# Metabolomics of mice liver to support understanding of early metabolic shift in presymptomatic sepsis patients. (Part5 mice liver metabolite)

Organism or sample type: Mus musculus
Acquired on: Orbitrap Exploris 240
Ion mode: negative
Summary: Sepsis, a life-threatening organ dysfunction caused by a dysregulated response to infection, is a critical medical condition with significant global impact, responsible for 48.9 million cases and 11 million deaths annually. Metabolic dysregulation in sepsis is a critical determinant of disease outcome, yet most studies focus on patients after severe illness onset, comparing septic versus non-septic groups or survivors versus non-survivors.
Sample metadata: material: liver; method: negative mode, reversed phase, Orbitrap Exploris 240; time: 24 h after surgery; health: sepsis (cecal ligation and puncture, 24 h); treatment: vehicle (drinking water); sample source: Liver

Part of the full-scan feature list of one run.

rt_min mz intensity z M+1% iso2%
8.04 194.082 9.9e4 - - -
8.04 343.893 3.8e4 - - -
8.04 673.742 3.5e4 - - -
8.05 429.988 1.7e5 - - -
8.05 243.160 1.3e5 - - -
8.05 316.875 8.8e4 - - -
8.05 473.836 8.7e4 - - -
8.05 486.787 4.8e4 - - -
8.05 294.954 4.6e4 - - -
8.05 380.922 3.6e4 - - -
8.05 209.919 3.6e4 - - -
8.06 175.962 3.9e4 - - -
8.06 492.195 3.5e4 - - -
8.07 312.851 8.8e4 - - -
8.07 483.792 3.4e4 - - -
8.09 318.798 4.6e4 - - -
8.09 326.188 3.8e4 - - -
8.09 147.939 3.7e4 - - -
8.09 178.904 3.7e4 - - -
8.09 266.896 3.4e4 - - -
8.09 187.097 3.3e4 - - -
8.09 159.008 3.3e4 - - -
8.09 306.908 3.2e4 - - -
8.10 601.324 1.3e5 - - -
8.10 440.886 7.5e4 - - -
8.10 487.993 4.5e4 - - -
8.10 604.793 4.0e4 - - -
8.10 436.132 3.7e4 - - -
8.10 474.192 3.4e4 - - -
8.11 344.038 1.6e5 - - -
8.11 334.010 1.5e5 - - -
8.11 362.049 1.1e5 - - -
8.11 250.884 5.3e4 - - -
8.11 544.818 4.4e4 - - -
8.11 505.801 3.6e4 - - -
8.12 346.054 1.3e5 - - -
8.12 336.026 1.1e5 - - -
8.12 227.165 1.0e5 - - -
8.12 223.901 8.7e4 - - -
8.12 394.085 7.2e4 - - -
8.12 338.023 4.2e4 - - -
8.12 766.695 3.5e4 - - -
8.12 678.797 3.5e4 - - -
8.13 126.881 1.8e5 - - -
8.13 297.827 8.6e4 - - -
8.13 524.775 4.3e4 - - -
8.13 672.780 4.2e4 - - -
8.13 305.870 3.7e4 - - -
8.13 541.824 3.3e4 - - -
8.14 316.948 1.2e5 - - -
8.14 406.862 3.7e4 - - -
8.14 209.919 3.4e4 - - -
8.14 347.841 3.4e4 - - -
8.14 654.805 3.3e4 - - -
8.15 223.901 8.4e4 - - -
8.15 324.835 5.5e4 - - -
8.15 339.807 5.5e4 - - -
8.15 464.803 4.5e4 - - -
8.15 75.009 3.7e4 - - -
8.16 462.888 9.2e4 - - -
8.16 197.902 5.2e4 - - -
8.16 130.984 4.0e4 - - -
8.16 556.817 3.8e4 - - -
8.16 241.914 3.8e4 - - -
8.16 392.894 3.3e4 - - -
8.17 534.805 1.5e5 1 21 -
8.17 384.861 8.8e4 - - -
8.17 617.768 4.6e4 - - -
8.17 119.033 4.0e4 - - -
8.17 690.749 3.6e4 - - -
8.17 188.888 3.2e4 - - -
8.18 446.906 5.8e4 - - -
8.18 526.851 5.4e4 - - -
8.18 212.921 4.8e4 - - -
8.18 278.890 4.6e4 - - -
8.18 117.000 3.5e4 - - -
8.18 417.850 3.3e4 - - -
8.19 404.846 1.5e5 - - -
8.19 474.835 1.3e5 - - -
8.19 210.867 6.2e4 - - -
8.19 171.879 4.0e4 - - -
8.19 318.872 3.8e4 - - -
8.19 160.893 3.6e4 - - -
8.21 189.858 6.6e4 - - -
8.21 295.137 4.8e4 - - -
8.21 198.932 4.5e4 - - -
8.21 432.065 4.4e4 - - -
8.21 141.936 3.4e4 - - -
8.21 394.818 3.3e4 - - -
8.22 219.951 8.0e4 - - -
8.22 589.762 6.5e4 - - -
8.22 688.752 5.9e4 - - -
8.22 242.082 4.6e4 - - -
8.22 274.859 4.5e4 - - -
8.22 437.221 4.3e4 - - -
8.23 102.934 7.0e4 - - -
8.23 324.881 4.9e4 - - -
8.23 127.942 4.5e4 - - -
8.23 325.907 3.9e4 - - -
8.23 191.946 3.7e4 - - -
8.23 338.873 3.2e4 - - -
8.24 608.809 1.4e5 - - -
8.24 223.901 9.6e4 - - -
8.24 538.826 3.6e4 - - -
8.25 197.890 1.4e5 - - -
8.25 172.894 5.0e4 - - -
8.25 539.825 3.6e4 - - -
8.25 204.897 3.5e4 - - -
8.25 173.876 3.5e4 - - -
8.25 223.951 3.4e4 - - -
8.26 257.920 4.4e4 - - -
8.27 592.837 7.7e4 - - -
8.27 514.893 5.2e4 - - -
8.27 594.837 3.3e4 - - -
8.27 477.778 3.2e4 - - -
8.27 187.098 3.2e4 - - -
8.28 470.979 1.8e5 - - -
8.28 456.006 1.1e5 - - -
8.28 525.988 8.3e4 - - -
8.28 593.796 5.2e4 - - -
8.28 515.823 3.8e4 - - -
8.28 520.910 3.4e4 - - -
8.29 163.978 5.1e4 - - -
8.29 616.768 4.0e4 - - -
8.30 411.881 7.3e4 - - -
8.30 670.780 7.2e4 - - -
8.30 102.934 6.8e4 - - -
8.30 476.831 5.3e4 - - -
8.30 257.176 4.8e4 - - -
8.30 654.805 4.1e4 - - -
8.30 147.942 4.1e4 - - -
8.31 378.918 9.9e4 - - -
8.31 462.805 8.5e4 - - -
8.31 263.866 3.7e4 - - -
8.31 166.994 3.5e4 - - -
8.32 183.848 1.9e5 - - -
8.32 602.793 9.3e4 - - -
8.32 223.901 8.1e4 - - -
8.32 439.888 6.8e4 - - -
8.32 160.976 4.6e4 - - -
8.32 679.705 3.5e4 - - -
8.34 349.836 1.7e5 - - -
8.34 190.933 6.3e4 - - -
8.34 219.845 5.5e4 - - -
8.34 184.890 3.7e4 - - -
8.34 136.984 3.4e4 - - -
8.35 388.874 1.2e5 - - -
8.35 219.950 9.1e4 - - -
8.35 226.900 7.3e4 - - -
8.35 151.884 7.0e4 - - -
8.35 406.847 6.2e4 - - -
8.35 738.767 5.1e4 - - -
8.35 576.862 4.7e4 - - -
8.35 604.792 4.3e4 - - -
8.36 185.845 1.3e5 - - -
8.36 316.801 7.5e4 - - -
8.36 221.842 3.7e4 - - -
8.36 488.779 3.5e4 - - -
8.37 470.838 7.6e4 - - -
8.37 206.855 6.5e4 - - -
8.37 523.774 5.4e4 - - -
8.37 162.893 5.2e4 - - -
8.37 93.909 4.9e4 - - -
8.37 238.858 3.7e4 - - -
8.37 403.849 3.3e4 - - -
8.38 456.861 1.3e5 - - -
8.38 622.707 6.8e4 - - -
8.38 199.887 5.1e4 - - -
8.38 172.909 4.1e4 - - -
8.38 480.811 3.8e4 - - -
8.39 476.776 1.8e5 1 23 -
8.39 396.891 9.2e4 - - -
8.39 471.837 6.7e4 - - -
8.39 205.883 5.0e4 - - -
8.39 489.825 3.6e4 - - -
8.39 519.778 3.3e4 - - -
8.41 375.843 6.1e4 - - -
8.41 437.222 5.9e4 - - -
8.41 507.876 3.4e4 - - -
8.42 624.755 4.0e4 - - -
8.42 309.857 3.3e4 - - -
8.43 328.213 1.8e5 - - -
8.43 223.900 1.1e5 - - -
8.43 216.864 9.3e4 - - -
8.43 235.858 6.0e4 - - -
8.43 165.844 4.8e4 - - -
8.43 544.819 4.1e4 - - -
8.43 390.873 3.7e4 - - -
8.43 241.914 3.4e4 - - -
8.45 271.893 8.5e4 - - -
8.45 207.968 4.9e4 - - -
8.45 176.949 3.4e4 - - -
8.45 105.017 3.2e4 - - -
8.46 195.874 8.8e4 - - -
8.46 362.941 6.0e4 - - -
8.46 586.818 4.8e4 - - -
8.46 342.854 4.4e4 - - -
8.46 294.880 4.1e4 - - -
8.47 299.234 9.9e4 - - -
8.47 216.883 6.9e4 - - -
8.47 660.824 5.1e4 - - -
8.48 524.849 1.0e5 - - -
8.48 207.976 6.3e4 - - -
8.48 266.896 4.4e4 - - -
8.49 618.764 2.2e5 - - -
8.49 193.877 2.2e5 - - -
8.49 488.091 3.8e4 - - -
8.49 119.033 3.7e4 - - -
8.49 186.853 3.4e4 - - -
8.49 474.193 3.4e4 - - -
8.49 157.863 3.3e4 - - -
8.50 233.861 8.6e4 - - -
8.50 387.287 8.0e4 - - -
8.50 222.901 4.7e4 - - -
8.50 104.929 4.4e4 - - -
8.50 270.971 4.2e4 - - -
8.50 573.789 4.0e4 - - -
8.51 333.135 1.7e5 - - -
8.51 350.125 1.5e5 - - -
8.51 150.877 1.3e5 - - -
8.51 401.123 1.2e5 - - -
8.51 615.041 6.5e4 - - -
8.51 793.691 3.9e4 - - -
8.51 262.858 3.4e4 - - -
8.52 228.846 1.8e5 - - -
8.52 133.907 1.6e5 - - -
8.52 186.904 1.5e5 - - -
8.52 129.867 1.5e5 - - -
8.52 214.867 1.4e5 - - -
8.52 209.834 1.2e5 - - -
8.52 223.902 9.8e4 - - -
8.52 134.895 9.6e4 - - -
8.52 193.857 8.6e4 - - -
8.52 173.909 7.3e4 - - -
8.52 517.968 7.1e4 - - -
8.52 411.078 4.4e4 - - -
8.52 83.931 4.3e4 - - -
8.52 142.929 3.7e4 - - -
8.53 143.935 1.8e5 - - -
8.53 236.929 1.5e5 - - -
8.53 91.912 1.3e5 - - -
8.53 656.715 1.2e5 1 24 -
8.53 293.885 1.1e5 - - -
8.53 213.873 7.9e4 - - -
8.53 203.074 4.3e4 - - -
8.54 247.902 7.8e4 - - -
8.54 175.962 6.0e4 - - -
8.54 536.805 5.7e4 - - -
8.54 191.932 5.1e4 - - -
8.54 690.694 3.9e4 - - -
8.54 327.906 3.6e4 - - -
8.54 141.936 3.5e4 - - -
8.56 229.874 1.0e5 - - -
8.56 219.950 1.0e5 - - -
8.56 102.934 7.7e4 - - -
8.56 657.750 5.4e4 - - -
8.56 488.779 3.9e4 - - -
8.56 611.717 3.7e4 - - -
8.56 466.794 3.5e4 - - -
8.57 243.890 1.9e5 - - -
8.57 365.140 1.6e5 - - -
8.57 220.896 9.5e4 - - -
8.57 174.908 7.1e4 - - -
8.57 310.857 6.3e4 - - -
8.57 511.071 5.6e4 - - -
8.57 327.831 5.2e4 - - -
8.57 204.018 5.1e4 - - -
8.57 127.942 4.6e4 - - -
8.57 579.059 4.1e4 - - -
8.57 474.781 4.1e4 - - -
8.57 231.871 4.1e4 - - -
8.57 483.792 3.9e4 - - -
8.57 87.925 3.9e4 - - -
8.58 433.128 5.8e4 - - -
8.58 382.131 5.6e4 - - -
8.58 237.873 4.8e4 - - -
8.58 309.153 4.5e4 - - -
8.58 305.860 4.2e4 - - -
8.59 443.083 5.3e4 - - -
8.59 190.888 5.3e4 - - -
8.59 673.742 5.2e4 - - -
8.59 524.775 4.1e4 - - -
8.59 178.911 3.9e4 - - -
8.59 172.909 3.9e4 - - -
8.59 320.834 3.8e4 - - -
8.59 263.866 3.8e4 - - -
8.59 630.765 3.7e4 - - -
8.60 102.933 9.3e4 - - -
8.60 191.860 6.7e4 - - -
8.60 161.894 5.6e4 - - -
8.60 269.877 5.1e4 - - -
8.60 358.841 4.9e4 - - -
8.60 302.874 4.0e4 - - -
8.60 186.934 3.8e4 - - -
8.61 159.897 1.3e5 - - -
8.61 114.918 1.1e5 - - -
8.61 245.887 7.7e4 - - -
8.61 121.923 4.1e4 - - -
8.61 256.867 3.5e4 - - -
8.62 180.906 8.7e4 - - -
8.62 601.762 6.8e4 - - -
8.62 233.154 6.7e4 - - -
8.62 534.781 5.8e4 - - -
8.62 141.912 5.7e4 - - -
8.62 446.161 5.3e4 - - -
8.62 165.933 5.2e4 - - -
8.62 346.864 5.2e4 - - -
8.62 610.810 4.9e4 - - -
8.62 131.944 4.2e4 - - -
8.62 426.829 4.2e4 - - -
8.62 608.735 3.6e4 - - -
8.63 724.703 5.9e4 - - -
8.63 747.692 5.4e4 - - -
8.63 149.004 4.2e4 - - -
8.63 251.938 3.5e4 - - -
8.63 579.813 3.5e4 - - -
8.63 145.925 3.4e4 - - -
8.64 253.919 1.7e5 - - -
8.64 178.978 1.6e5 - - -
8.64 556.764 5.1e4 - - -
8.64 197.902 4.8e4 - - -
8.64 295.882 4.2e4 - - -
8.64 496.790 4.2e4 - - -
8.64 171.886 4.1e4 - - -
8.64 672.780 3.7e4 - - -
8.64 187.873 3.5e4 - - -
8.64 182.902 3.3e4 - - -
8.64 519.779 3.2e4 - - -
8.65 271.929 8.2e4 - - -
8.65 170.910 6.4e4 - - -
8.65 497.849 5.0e4 - - -
8.65 175.910 4.6e4 - - -
8.65 594.839 3.4e4 - - -
8.65 136.984 3.4e4 - - -
8.66 158.908 2.1e5 - - -
8.66 226.892 1.9e5 - - -
8.66 303.913 1.4e5 - - -
8.66 240.872 1.3e5 - - -
8.66 521.774 1.2e5 - - -
8.66 163.847 1.2e5 - - -
8.66 792.690 1.1e5 - - -
8.66 488.829 1.1e5 - - -
8.66 123.878 1.0e5 - - -
8.66 242.887 9.9e4 - - -
8.66 228.908 9.3e4 - - -
8.66 122.894 9.3e4 - - -
8.66 184.856 8.4e4 - - -
8.66 281.903 8.1e4 - - -
8.66 556.817 6.8e4 - - -
8.66 498.785 6.4e4 - - -
8.66 88.933 5.9e4 - - -
8.66 271.874 5.4e4 - - -
8.66 283.856 5.2e4 - - -
8.66 285.853 5.2e4 - - -
8.66 669.749 4.7e4 - - -
8.66 289.895 4.5e4 - - -
8.66 214.880 3.9e4 - - -
8.66 114.949 3.8e4 - - -
8.66 147.935 3.6e4 - - -
8.66 451.808 3.6e4 - - -
8.66 89.941 3.5e4 - - -
8.66 403.849 3.4e4 - - -
8.66 218.952 3.4e4 - - -
8.66 756.740 3.4e4 - - -
8.68 161.850 1.2e5 - - -
8.68 212.911 1.2e5 - - -
8.68 147.947 6.6e4 - - -
8.68 582.881 4.0e4 - - -
8.68 436.132 3.9e4 - - -
8.68 324.908 3.3e4 - - -
8.68 223.951 3.3e4 - - -
8.69 313.239 2.1e5 - - -
8.69 458.161 8.5e4 - - -
8.69 542.822 8.5e4 - - -
8.69 176.909 8.5e4 - - -
8.69 508.874 5.3e4 - - -
8.69 199.900 4.7e4 - - -
8.69 143.932 4.1e4 - - -
8.69 204.897 3.3e4 - - -
8.70 238.937 1.9e5 - - -
8.70 99.926 1.8e5 - - -
8.70 98.939 1.8e5 - - -
8.70 219.863 1.6e5 - - -
8.70 131.951 1.1e5 - - -
8.70 219.951 1.0e5 - - -
8.70 136.902 7.5e4 - - -
8.70 448.132 7.4e4 - - -
8.70 350.858 7.0e4 - - -
8.70 132.923 6.6e4 - - -
8.70 103.920 6.6e4 - - -
8.70 83.931 6.4e4 - - -
8.70 106.944 6.3e4 - - -
8.70 237.931 6.1e4 - - -
8.70 174.926 5.7e4 - - -
8.70 142.929 5.5e4 - - -
8.70 124.891 5.5e4 - - -
8.70 309.857 4.8e4 - - -
8.70 678.798 3.3e4 - - -
8.71 104.929 3.5e4 - - -
8.72 230.843 1.1e5 - - -
